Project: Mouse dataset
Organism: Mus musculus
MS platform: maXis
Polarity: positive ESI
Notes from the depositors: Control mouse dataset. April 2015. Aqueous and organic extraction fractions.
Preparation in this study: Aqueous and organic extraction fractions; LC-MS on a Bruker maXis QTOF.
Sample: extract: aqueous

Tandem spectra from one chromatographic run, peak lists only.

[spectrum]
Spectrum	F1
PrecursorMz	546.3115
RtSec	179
(110.0730 0.325)
(120.0791 0.411)
(159.1105 1.000)
(160.1105 0.405)
(187.1078 0.958)
(189.0879 0.401)
(227.1012 0.383)
(247.1291 0.303)
(248.1233 0.315)
(300.1917 0.440)

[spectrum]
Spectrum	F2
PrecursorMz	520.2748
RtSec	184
(120.0803 0.633)
(129.1026 0.303)
(136.0747 1.000)
(181.0966 0.307)
(183.1520 0.208)
(186.0912 0.278)
(201.1245 0.256)
(229.1530 0.731)
(230.1570 0.213)
(520.2761 0.207)

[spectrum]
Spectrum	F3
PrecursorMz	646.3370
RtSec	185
(147.0748 0.251)
(187.0688 0.256)
(187.1432 0.375)
(201.1243 0.656)
(204.0982 1.000)
(215.1360 0.597)
(242.1477 0.251)
(312.1520 0.561)
(330.1655 0.703)
(644.0097 0.281)

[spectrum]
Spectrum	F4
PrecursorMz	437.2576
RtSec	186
(110.0712 0.351)
(120.0803 1.000)
(129.1026 0.499)
(130.0874 0.357)
(155.0804 0.306)
(173.1295 0.369)
(175.1188 0.324)
(253.1711 0.406)
(399.2370 0.464)
(400.2286 0.354)

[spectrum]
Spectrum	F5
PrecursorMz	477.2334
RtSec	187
(120.0799 1.000)
(129.0999 0.511)
(136.0732 0.372)
(159.0921 0.266)
(169.1329 0.876)
(197.1263 0.581)
(217.1339 0.435)
(245.1278 0.412)
(262.1403 0.507)
(330.1630 0.660)

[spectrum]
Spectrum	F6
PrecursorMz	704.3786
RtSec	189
(203.1019 0.341)
(244.1279 0.260)
(300.1165 0.421)
(318.1297 1.000)
(319.1243 0.337)
(415.2127 0.246)
(417.1980 0.663)
(480.2319 0.266)
(516.2621 0.353)
(622.0323 0.270)

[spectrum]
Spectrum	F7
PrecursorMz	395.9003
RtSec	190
(110.0707 0.375)
(120.0802 0.680)
(129.1014 1.000)
(130.1043 0.221)
(136.0767 0.403)
(147.1136 0.225)
(156.0764 0.280)
(183.1107 0.248)
(239.1473 0.374)
(244.1271 0.219)

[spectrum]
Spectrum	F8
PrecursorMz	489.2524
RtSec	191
(102.0532 0.221)
(110.0704 0.262)
(120.0795 0.301)
(141.1019 0.290)
(156.0792 0.201)
(201.1231 0.522)
(215.1390 1.000)
(243.1342 0.306)
(358.1632 0.292)
(376.1893 0.218)

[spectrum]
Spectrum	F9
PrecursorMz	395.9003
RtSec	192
(110.0695 0.308)
(120.0792 0.407)
(129.1015 1.000)
(130.0490 0.356)
(136.0759 0.310)
(141.1014 0.242)
(147.1133 0.391)
(183.1091 0.273)
(187.0706 0.320)
(226.1183 0.268)

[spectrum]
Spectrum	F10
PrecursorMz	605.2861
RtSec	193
(129.1020 0.462)
(139.0854 0.147)
(209.0927 0.229)
(215.1359 0.137)
(226.1181 1.000)
(227.1210 0.283)
(243.1424 0.249)
(245.1257 0.184)
(596.7683 0.160)
(605.2851 0.500)

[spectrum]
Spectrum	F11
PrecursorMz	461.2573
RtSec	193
(129.1017 0.943)
(136.0750 0.358)
(143.1151 0.263)
(183.1117 0.483)
(187.1091 0.309)
(201.1227 1.000)
(202.1257 0.331)
(215.1371 0.315)
(229.1200 0.290)
(233.1462 0.359)

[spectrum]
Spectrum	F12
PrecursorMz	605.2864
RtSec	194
(129.1013 0.711)
(136.0764 0.187)
(175.1194 0.480)
(184.1074 0.187)
(209.0927 0.346)
(226.1177 1.000)
(245.1251 0.218)
(378.1751 0.194)
(450.2117 0.207)
(605.2869 0.600)

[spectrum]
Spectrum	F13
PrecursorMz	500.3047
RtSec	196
(129.1015 0.139)
(136.0750 0.137)
(157.1324 0.240)
(185.1278 0.426)
(197.1272 0.097)
(199.1032 0.131)
(201.1244 0.103)
(214.1181 0.083)
(217.1183 1.000)
(218.1209 0.096)

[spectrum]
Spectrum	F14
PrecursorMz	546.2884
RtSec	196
(129.1014 0.101)
(136.0752 0.113)
(141.1013 0.417)
(169.0973 1.000)
(170.0991 0.146)
(268.1627 0.189)
(279.1337 0.992)
(280.1364 0.207)
(378.2047 0.080)
(546.2933 0.084)

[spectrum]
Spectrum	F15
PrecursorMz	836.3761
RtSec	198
(120.0799 0.367)
(213.1604 0.552)
(229.0922 0.359)
(245.1123 0.775)
(262.1158 0.661)
(363.1152 0.344)
(477.1546 0.370)
(491.1862 0.339)
(624.2206 0.592)
(836.3779 1.000)

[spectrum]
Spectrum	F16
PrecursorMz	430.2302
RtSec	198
(110.0686 0.113)
(129.1019 0.211)
(136.0734 0.096)
(156.1033 0.138)
(201.1214 0.569)
(204.1363 0.110)
(229.1543 0.107)
(244.0906 0.199)
(255.0642 1.000)
(256.0693 0.223)

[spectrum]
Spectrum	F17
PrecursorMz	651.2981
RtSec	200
(120.0780 0.607)
(129.1023 0.303)
(133.0615 0.275)
(231.0962 0.320)
(240.1333 0.299)
(259.0936 1.000)
(260.0914 0.253)
(269.1182 0.289)
(281.1348 0.242)
(372.1769 0.310)

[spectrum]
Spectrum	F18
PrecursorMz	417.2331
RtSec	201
(110.0706 0.047)
(120.0803 0.059)
(129.1019 0.122)
(130.0513 0.033)
(143.1169 0.151)
(171.1127 0.070)
(172.1153 0.035)
(247.1309 0.066)
(255.0648 1.000)
(256.0685 0.153)

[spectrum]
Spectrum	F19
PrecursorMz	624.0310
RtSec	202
(477.9891 0.036)
(540.0049 0.125)
(558.0145 0.046)
(622.0287 1.000)

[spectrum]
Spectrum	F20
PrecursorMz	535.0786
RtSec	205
(110.0715 0.521)
(129.0996 0.911)
(136.0740 0.542)
(148.0353 0.453)
(209.1344 0.434)
(237.1363 0.512)
(245.1145 1.000)
(248.0719 0.455)
(256.0381 0.553)
(276.1285 0.453)

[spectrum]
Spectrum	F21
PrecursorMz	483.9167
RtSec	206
(129.1026 1.000)
(136.0744 0.246)
(159.0906 0.293)
(171.1096 0.268)
(187.1054 0.281)
(189.0895 0.250)
(234.1443 0.593)
(301.1501 0.252)
(333.2082 0.251)
(370.1696 0.258)

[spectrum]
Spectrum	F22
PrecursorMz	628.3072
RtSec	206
(110.0705 0.688)
(129.1025 0.757)
(130.0500 0.692)
(136.0736 0.478)
(216.0988 0.416)
(241.0823 0.633)
(258.1111 0.790)
(389.2184 0.602)
(446.2402 1.000)
(446.7409 0.696)

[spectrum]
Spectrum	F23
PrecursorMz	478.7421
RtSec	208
(110.0720 0.819)
(129.1021 0.673)
(136.0747 0.576)
(143.0788 0.603)
(178.0572 0.581)
(191.0836 0.632)
(195.0877 1.000)
(197.1280 0.628)
(243.1324 0.678)
(252.1085 0.490)

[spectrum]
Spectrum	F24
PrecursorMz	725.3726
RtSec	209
(129.1016 0.736)
(186.1249 0.313)
(217.0807 0.338)
(234.1437 1.000)
(283.1416 0.394)
(301.1489 0.473)
(414.2331 0.701)
(415.2323 0.312)
(513.3035 0.323)
(725.3742 0.811)

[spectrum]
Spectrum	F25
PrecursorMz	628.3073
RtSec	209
(110.0718 0.501)
(129.1009 1.000)
(130.0498 0.992)
(147.0772 0.968)
(186.0857 0.501)
(207.1102 0.422)
(241.0805 0.464)
(258.1073 0.725)
(389.2194 0.588)
(446.2422 0.667)

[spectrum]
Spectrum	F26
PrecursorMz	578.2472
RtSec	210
(129.0996 0.493)
(159.0904 0.726)
(185.0941 0.387)
(186.0872 0.512)
(211.1424 0.446)
(254.1475 0.402)
(263.1382 1.000)
(279.1322 0.625)
(313.1551 0.360)
(464.2869 0.385)

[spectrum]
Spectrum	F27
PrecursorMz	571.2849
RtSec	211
(110.0706 0.338)
(120.0808 0.432)
(129.1012 1.000)
(159.0844 0.364)
(166.0873 0.362)
(187.1083 0.226)
(197.1277 0.282)
(203.0992 0.243)
(226.1226 0.240)
(235.1197 0.452)

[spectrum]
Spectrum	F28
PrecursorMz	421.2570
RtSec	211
(120.0800 0.635)
(129.1018 1.000)
(130.0523 0.326)
(136.0756 0.564)
(143.1174 0.279)
(147.0762 0.328)
(155.0836 0.257)
(185.1284 0.351)
(226.1183 0.260)
(273.1291 0.294)

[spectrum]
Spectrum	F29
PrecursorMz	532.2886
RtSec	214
(129.1022 0.870)
(130.0640 0.601)
(136.0737 1.000)
(143.1185 0.661)
(159.0873 0.494)
(171.1129 0.543)
(197.1292 0.481)
(201.1242 0.761)
(252.1037 0.484)
(270.1042 0.599)

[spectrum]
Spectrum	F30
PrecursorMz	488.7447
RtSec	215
(120.0802 0.495)
(129.1016 0.808)
(130.0468 0.349)
(136.0758 1.000)
(159.0896 0.322)
(200.1445 0.335)
(216.0965 0.359)
(244.0939 0.385)
(283.1457 0.371)
(302.1487 0.388)
